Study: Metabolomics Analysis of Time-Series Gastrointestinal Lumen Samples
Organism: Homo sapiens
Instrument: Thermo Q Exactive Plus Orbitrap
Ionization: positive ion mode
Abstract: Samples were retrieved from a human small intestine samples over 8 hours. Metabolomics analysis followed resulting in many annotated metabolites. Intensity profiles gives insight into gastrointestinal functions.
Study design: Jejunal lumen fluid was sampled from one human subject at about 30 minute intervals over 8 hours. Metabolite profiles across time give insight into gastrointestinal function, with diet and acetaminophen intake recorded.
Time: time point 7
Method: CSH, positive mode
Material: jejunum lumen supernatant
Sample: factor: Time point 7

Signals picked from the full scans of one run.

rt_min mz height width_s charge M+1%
0.44 344.2560 1.5e5 3 - -
0.44 362.2430 1.5e5 2 - -
0.44 134.0639 1.4e5 2 - -
0.44 331.0804 1.4e5 2 - -
0.44 425.1590 1.4e5 3 - -
0.44 208.1321 1.4e5 2 - -
0.44 481.1702 1.3e5 3 - -
0.44 299.1482 1.2e5 2 - -
0.44 297.1323 1.2e5 1 - -
0.44 302.2087 1.2e5 4 - -
0.44 385.1845 1.1e5 2 - -
0.44 429.2115 1.1e5 2 - -
0.44 156.1026 1.1e5 2 - -
0.44 413.1592 1.1e5 2 - -
0.44 609.2332 1.1e5 2 - -
0.44 156.1390 1.0e5 3 - -
0.44 284.1715 1.0e5 3 - -
0.44 179.0923 9.6e4 2 - -
0.45 215.1397 4.8e5 3 - -
0.45 210.1108 4.4e5 2 - -
0.45 352.2340 4.1e5 4 - -
0.45 197.1292 3.9e5 3 - -
0.45 390.2503 3.7e5 3 - -
0.45 394.2461 3.7e5 3 - -
0.45 272.2344 3.6e5 2 - -
0.45 238.1425 3.5e5 2 - -
0.45 209.1656 3.1e5 3 - -
0.45 331.1877 3.0e5 2 - -
0.45 318.1825 2.6e5 3 - -
0.45 283.1531 2.6e5 2 - -
0.45 210.1709 2.6e5 2 - -
0.45 125.9867 2.5e5 6 - -
0.45 240.1453 2.3e5 3 - -
0.45 246.1711 2.3e5 5 - -
0.45 158.1182 2.3e5 4 - -
0.45 223.1551 2.1e5 2 - -
0.45 287.1113 2.1e5 3 - -
0.45 328.2971 2.1e5 2 - -
0.45 267.1217 2.0e5 3 - -
0.45 392.2298 2.0e5 3 - -
0.45 317.0670 1.9e5 2 - -
0.45 209.1393 1.9e5 3 - -
0.45 188.1651 1.9e5 3 - -
0.45 184.1340 1.9e5 2 - -
0.45 563.3580 1.8e5 4 - -
0.45 564.3619 1.8e5 3 - -
0.45 305.1008 1.7e5 3 - -
0.45 142.1233 1.7e5 4 - -
0.45 203.1399 1.6e5 3 - -
0.45 223.1187 1.5e5 3 - -
0.45 211.1450 1.5e5 2 - -
0.45 328.2242 1.5e5 2 - -
0.45 133.1017 1.5e5 3 - -
0.45 320.2448 1.5e5 4 - -
0.45 218.1397 1.5e5 2 - -
0.45 577.3372 1.4e5 3 - -
0.45 581.3687 1.4e5 2 - -
0.45 476.2146 1.4e5 2 - -
0.45 285.1327 1.4e5 3 - -
0.45 331.1746 1.4e5 2 - -
0.45 443.2272 1.3e5 3 - -
0.45 228.1737 1.3e5 2 - -
0.45 269.1379 1.3e5 2 - -
0.45 346.1776 1.3e5 2 - -
0.45 423.2372 1.3e5 3 - -
0.45 437.2166 1.3e5 3 - -
0.45 371.2075 1.2e5 2 - -
0.45 565.3726 1.2e5 2 - -
0.45 224.1503 1.2e5 2 - -
0.45 154.1233 1.1e5 6 - -
0.45 174.1133 1.1e5 3 - -
0.45 425.2530 1.0e5 4 - -
0.46 245.1871 6.1e5 4 - -
0.46 170.1182 5.7e5 2 - -
0.46 308.1869 5.6e5 3 1 20
0.46 279.1715 5.3e5 3 1 29
0.46 235.1813 5.0e5 3 - -
0.46 439.2321 5.0e5 3 - -
0.46 183.1023 4.6e5 3 - -
0.46 188.1288 4.2e5 3 - -
0.46 207.1390 3.9e5 3 - -
0.46 647.1611 3.7e5 2 - -
0.46 217.1919 3.0e5 2 - -
0.46 288.1820 2.9e5 3 - -
0.46 238.2024 2.8e5 2 - -
0.46 233.1869 2.5e5 2 - -
0.46 202.1812 2.2e5 5 - -
0.46 145.0767 2.2e5 1 - -
0.46 214.0710 2.1e5 4 - -
0.46 122.0969 2.1e5 3 - -
0.46 135.1174 2.0e5 3 - -
0.46 359.2304 2.0e5 1 - -
0.46 443.2638 2.0e5 3 - -
0.46 202.1446 2.0e5 3 - -
0.46 263.1401 1.8e5 3 - -
0.46 243.2077 1.8e5 3 - -
0.46 387.2023 1.7e5 2 - -
0.46 170.1546 1.7e5 3 - -
0.46 290.1610 1.6e5 3 - -
0.46 155.1072 1.5e5 4 - -
0.46 416.2660 1.5e5 4 - -
0.46 260.1510 1.4e5 3 - -
0.46 342.2400 1.4e5 3 - -
0.46 515.3173 1.4e5 3 - -
0.46 165.0918 1.3e5 3 - -
0.46 137.0967 1.3e5 3 - -
0.46 380.2297 1.2e5 3 - -
0.46 141.0916 1.2e5 3 - -
0.46 272.1508 1.2e5 4 - -
0.46 149.0968 1.1e5 4 - -
0.46 139.1123 1.1e5 3 - -
0.46 151.1123 1.1e5 4 - -
0.46 366.2137 9.6e4 3 - -
0.47 310.2026 5.3e5 2 - -
0.47 186.1495 5.0e5 3 - -
0.47 216.1603 4.7e5 3 - -
0.47 378.2502 3.2e5 3 - -
0.47 242.1761 2.9e5 2 - -
0.47 422.2767 2.9e5 3 - -
0.47 261.2185 2.7e5 2 - -
0.47 169.0865 2.5e5 3 - -
0.47 238.1003 2.5e5 3 - -
0.47 294.1922 2.5e5 3 - -
0.47 167.1073 2.4e5 4 - -
0.47 290.1974 2.2e5 3 - -
0.47 238.1660 2.1e5 3 - -
0.47 330.2289 2.1e5 4 - -
0.47 270.2189 2.0e5 3 - -
0.47 268.1767 1.9e5 2 - -
0.47 231.2076 1.8e5 2 - -
0.47 306.2288 1.7e5 2 - -
0.47 274.1660 1.6e5 2 - -
0.47 153.0916 1.6e5 3 - -
0.47 304.2133 1.5e5 5 - -
0.47 343.1744 1.5e5 2 - -
0.47 262.1661 1.4e5 3 - -
0.47 300.1820 1.2e5 4 - -
0.47 204.1603 1.2e5 3 - -
0.47 406.2451 1.2e5 3 - -
0.47 169.1230 1.1e5 3 - -
0.47 561.3416 1.1e5 6 - -
0.47 292.2129 1.1e5 3 - -
0.47 186.1860 1.1e5 5 - -
0.47 367.2107 1.1e5 2 - -
0.47 252.1582 6.4e5 2 - -
0.47 184.1705 5.8e5 2 - -
0.47 318.1925 3.9e5 3 - -
0.47 350.2188 3.3e5 3 - -
0.47 499.3222 3.2e5 2 - -
0.47 336.2394 3.0e5 2 - -
0.47 390.2867 2.9e5 2 - -
0.47 300.2181 2.9e5 3 - -
0.47 520.3330 2.8e5 4 - -
0.47 593.3340 2.4e5 4 - -
0.47 462.3080 2.4e5 2 - -
0.47 273.2185 2.3e5 2 - -
0.47 591.3190 2.3e5 3 - -
0.47 211.1339 2.2e5 4 - -
0.47 129.3306 2.2e5 2 - -
0.47 312.2182 2.1e5 3 - -
0.47 432.2611 2.0e5 3 - -
0.47 225.1492 1.9e5 6 - -
0.47 380.2660 1.8e5 2 - -
0.47 376.2350 1.7e5 5 - -
0.47 360.2395 1.6e5 6 - -
0.47 185.1180 1.4e5 2 - -
0.47 348.2032 1.4e5 3 - -
0.47 434.2764 1.4e5 3 - -
0.47 260.1868 1.4e5 6 - -
0.47 358.2239 1.2e5 3 - -
0.47 611.3447 1.2e5 3 - -
0.47 362.2551 1.2e5 4 - -
0.47 244.1554 1.2e5 3 - -
0.47 418.2814 1.2e5 2 - -
0.47 247.1340 1.1e5 2 - -
0.47 404.2294 1.1e5 3 - -
0.47 418.2453 9.8e4 2 - -
0.48 166.1597 5.8e5 2 - -
0.48 382.2453 4.5e5 2 - -
0.48 1021.5873 4.3e5 2 - -
0.48 567.3506 4.2e5 2 - -
0.48 236.1687 4.1e5 5 - -
0.48 427.2681 3.5e5 2 - -
0.48 538.2531 2.9e5 2 - -
0.48 248.1502 2.9e5 2 - -
0.48 366.2501 2.8e5 2 - -
0.48 123.0809 2.8e5 7 - -
0.48 274.2025 2.5e5 3 - -
0.48 346.2239 2.3e5 4 - -
0.48 446.3130 2.2e5 2 - -
0.48 354.2137 2.2e5 2 - -
0.48 171.1022 1.9e5 2 - -
0.48 276.1818 1.7e5 4 - -
0.48 331.2491 1.6e5 2 - -
0.48 369.2651 1.5e5 1 - -
0.48 181.1230 1.5e5 4 - -
0.48 556.3327 1.4e5 2 - -
0.48 408.2609 1.3e5 2 - -
0.48 309.2076 1.3e5 3 - -
0.48 234.1346 1.3e5 3 - -
0.48 183.1388 1.3e5 2 - -
0.48 147.1174 1.2e5 2 - -
0.48 388.2707 1.2e5 2 - -
0.48 193.1231 1.2e5 2 - -
0.48 400.2708 1.1e5 4 - -
0.49 149.0603 5.9e5 2 - -
0.49 320.2081 4.5e5 2 - -
0.49 271.1552 4.2e5 3 - -
0.49 397.3080 4.1e5 2 - -
0.49 229.1445 3.7e5 3 - -
0.49 245.2235 3.5e5 2 - -
0.49 350.2554 2.5e5 7 - -
0.49 374.2917 2.4e5 3 - -
0.49 311.1477 2.4e5 2 - -
0.49 146.9809 2.2e5 9 - -
0.49 211.0975 2.1e5 2 - -
0.49 420.2610 2.1e5 3 - -
0.49 1043.5688 2.1e5 2 - -
0.49 290.2339 2.0e5 2 - -
0.49 318.2289 1.9e5 4 - -
0.49 125.0740 1.8e5 2 - -
0.49 478.3012 1.8e5 2 - -
0.49 372.2760 1.6e5 2 - -
0.49 332.2083 1.5e5 4 - -
0.49 348.2397 1.5e5 3 - -
0.49 404.2660 1.5e5 6 - -
0.49 388.2347 1.4e5 3 - -
0.49 344.2445 1.4e5 3 - -
0.49 223.1339 9.6e4 4 - -
0.50 306.1923 6.4e5 4 - -
0.50 495.3814 5.7e5 1 - -
0.50 181.1594 4.4e5 2 - -
0.50 540.3378 2.5e5 1 - -
0.50 316.2134 1.8e5 4 - -
0.50 158.1911 1.6e5 2 - -
0.50 124.1126 1.4e5 4 - -
0.50 346.2604 1.4e5 3 - -
0.50 376.2709 1.4e5 3 - -
0.50 258.1713 1.4e5 3 - -
0.50 186.2224 1.2e5 2 - -
0.50 317.2812 1.1e5 2 - -
0.50 224.1866 6.5e5 3 - -
0.50 163.1487 5.3e5 2 - -
0.50 522.3262 4.0e5 2 - -
0.50 288.2293 4.0e5 2 - -
0.50 252.2181 3.7e5 2 - -
0.50 937.6162 3.4e5 1 1 44
0.50 338.2337 3.3e5 2 - -
0.50 331.2969 3.3e5 2 - -
0.50 227.1650 3.3e5 3 - -
0.50 138.1282 3.3e5 2 - -
0.50 509.3583 3.3e5 2 - -
0.50 362.2188 2.9e5 3 - -
0.50 504.3166 2.2e5 2 - -
0.50 173.1332 2.0e5 2 - -
0.50 420.2973 1.7e5 2 - -
0.50 174.1859 1.6e5 1 - -
0.50 191.1437 1.5e5 5 - -
0.50 267.1598 9.8e4 4 - -
0.51 356.2444 4.3e5 3 - -
0.51 497.3606 4.2e5 2 - -
0.51 553.4235 3.8e5 2 - -
0.51 402.2869 3.2e5 2 - -
0.51 308.2081 2.6e5 5 - -
0.51 303.1353 2.0e5 1 - -
0.51 272.1868 1.9e5 4 - -
0.51 161.1331 1.8e5 4 - -
0.51 321.2073 1.4e5 3 - -
0.52 348.2760 5.4e5 2 - -
0.52 504.2647 4.8e5 3 - -
0.52 259.2392 4.2e5 4 1 16
0.52 144.9828 4.1e5 55 - -
0.52 384.2760 3.5e5 7 - -
0.52 195.1388 2.0e5 3 - -
0.52 236.1630 1.5e5 3 - -
0.52 197.1545 1.2e5 2 - -
0.52 213.1496 9.7e4 2 - -
0.52 510.2821 5.2e5 3 1 39
0.52 376.3073 4.5e5 2 - -
0.52 278.1609 4.2e5 2 - -
0.52 201.1128 3.9e5 2 - -
0.52 353.2315 3.2e5 2 - -
0.52 218.1187 3.0e5 2 - -
0.52 230.2126 1.8e5 2 - -
0.52 179.1437 1.6e5 2 - -
0.52 295.2280 1.5e5 3 - -
0.52 196.1802 1.5e5 5 - -
0.52 167.1550 1.3e5 8 - -
0.52 465.3333 1.2e5 2 - -
0.53 322.1874 4.5e5 2 - -
0.53 225.1969 3.0e5 3 - -
0.53 472.3056 2.7e5 3 - -
0.53 336.2032 2.7e5 2 - -
0.53 293.1970 1.6e5 2 - -
0.53 277.1295 1.5e5 1 - -
0.53 205.0690 1.1e5 3 - -
0.53 241.2283 9.6e4 14 - -
0.53 198.1956 9.5e4 5 - -
0.54 240.1969 3.1e5 2 - -
0.54 258.2078 2.9e5 2 - -
0.54 354.2653 2.0e5 2 - -
0.54 493.3658 2.0e5 2 - -
0.54 264.2335 1.5e5 2 - -
0.54 291.1966 1.4e5 2 - -
0.54 386.2919 1.3e5 4 - -
0.55 470.2897 3.7e5 2 1 22
0.55 316.2495 1.9e5 4 - -
0.55 436.3438 1.5e5 5 - -
0.55 492.2710 1.4e5 1 - -
0.55 246.2441 1.1e5 4 - -
0.55 135.1021 6.4e5 2 1 9
0.55 193.1596 2.8e5 4 1 20
0.55 175.1489 2.3e5 4 - -
0.55 196.1810 1.5e5 3 - -
0.55 481.3003 1.3e5 2 - -
0.55 197.1668 1.2e5 5 - -
0.56 484.3112 5.5e5 1 - -
0.56 211.1705 2.6e5 4 - -
0.56 261.1111 2.5e5 2 - -
0.56 239.1290 2.3e5 2 - -
0.56 163.0760 1.9e5 2 - -
0.56 284.1867 1.7e5 2 - -
0.56 229.1925 1.5e5 1 - -
0.56 256.0473 1.3e5 2 - -
0.56 196.1599 1.2e5 3 - -
0.56 214.1165 1.1e5 2 - -
0.57 320.2082 4.1e5 2 - -
0.57 288.9233 2.4e5 3 - -
0.57 215.1279 2.4e5 2 - -
0.57 233.1329 2.0e5 2 - -
0.57 412.3073 1.9e5 2 - -
0.57 214.1130 1.5e5 4 - -
0.57 439.3543 1.5e5 1 - -
0.57 272.2343 1.4e5 2 - -
0.58 340.2498 4.0e5 4 - -
0.58 345.2052 3.0e5 3 - -
0.58 380.2661 1.5e5 2 - -
0.58 350.8942 1.0e5 1 - -
0.58 184.1704 1.0e5 2 - -
0.59 460.2710 2.8e5 3 1 18
0.59 526.2668 2.6e5 2 - -
0.59 465.3344 1.4e5 2 - -
0.59 370.2604 1.0e5 6 - -
0.59 305.2123 4.6e5 2 - -
0.59 488.3025 4.4e5 2 - -
0.59 474.2873 3.4e5 3 - -
0.59 366.2654 3.2e5 3 - -
0.59 409.1636 2.9e5 3 - -
0.59 330.2652 2.5e5 2 - -
0.59 353.2321 2.0e5 3 - -
0.59 267.1239 1.8e5 2 - -
0.59 470.2897 1.8e5 1 - -
0.59 242.2125 1.6e5 5 - -
0.59 480.3338 1.5e5 1 - -
0.59 354.2654 1.2e5 6 - -
0.60 929.6041 6.5e5 1 - -
0.60 551.4443 6.2e5 2 1 43
0.60 431.2196 5.5e5 2 - -
0.60 449.3396 5.0e5 2 - -
0.60 236.1686 4.7e5 5 - -
0.60 918.6127 4.6e5 2 2 132
0.60 224.9057 3.0e5 2 - -
0.60 635.3749 2.8e5 2 - -
0.60 321.2589 2.8e5 3 - -
0.60 536.3368 2.5e5 3 - -
0.60 214.0714 2.1e5 7 - -
0.60 123.8429 1.9e5 2 - -
0.60 323.2231 1.9e5 3 - -
0.60 223.1701 1.5e5 6 - -
0.60 430.3183 1.5e5 3 - -
0.60 293.2123 9.9e4 3 - -
0.60 311.2229 9.6e4 3 - -
0.61 938.5904 5.3e5 3 1 34
0.61 214.1450 4.3e5 8 - -
0.61 625.3224 3.7e5 2 - -
0.61 925.6347 2.8e5 3 - -
0.61 348.2029 2.5e5 2 - -
0.61 192.1391 5.2e5 3 - -
0.61 255.1604 1.8e5 2 - -
0.61 307.2280 1.7e5 2 - -
0.61 398.2917 1.5e5 3 - -
0.62 214.0339 5.2e5 21 - -
0.62 493.3644 3.5e5 3 - -
0.62 546.3431 3.0e5 3 - -
0.63 243.2077 4.5e5 2 - -
0.63 556.2581 3.5e5 5 1 25
0.63 219.1389 2.4e5 2 - -
0.63 506.3500 2.1e5 3 - -
0.63 624.2453 1.8e5 4 - -
0.63 966.5894 1.3e5 3 - -
0.63 258.2076 1.1e5 4 - -
0.63 504.2423 9.8e4 4 - -
0.63 488.2702 5.4e5 3 - -
0.63 319.1916 3.1e5 2 - -
0.63 230.4011 2.4e5 3 - -
0.63 230.6523 1.4e5 3 - -
0.63 230.4080 1.3e5 3 - -
0.63 524.4164 1.2e5 3 - -
0.63 474.3441 1.2e5 2 - -
0.63 152.0712 1.2e5 8 - -
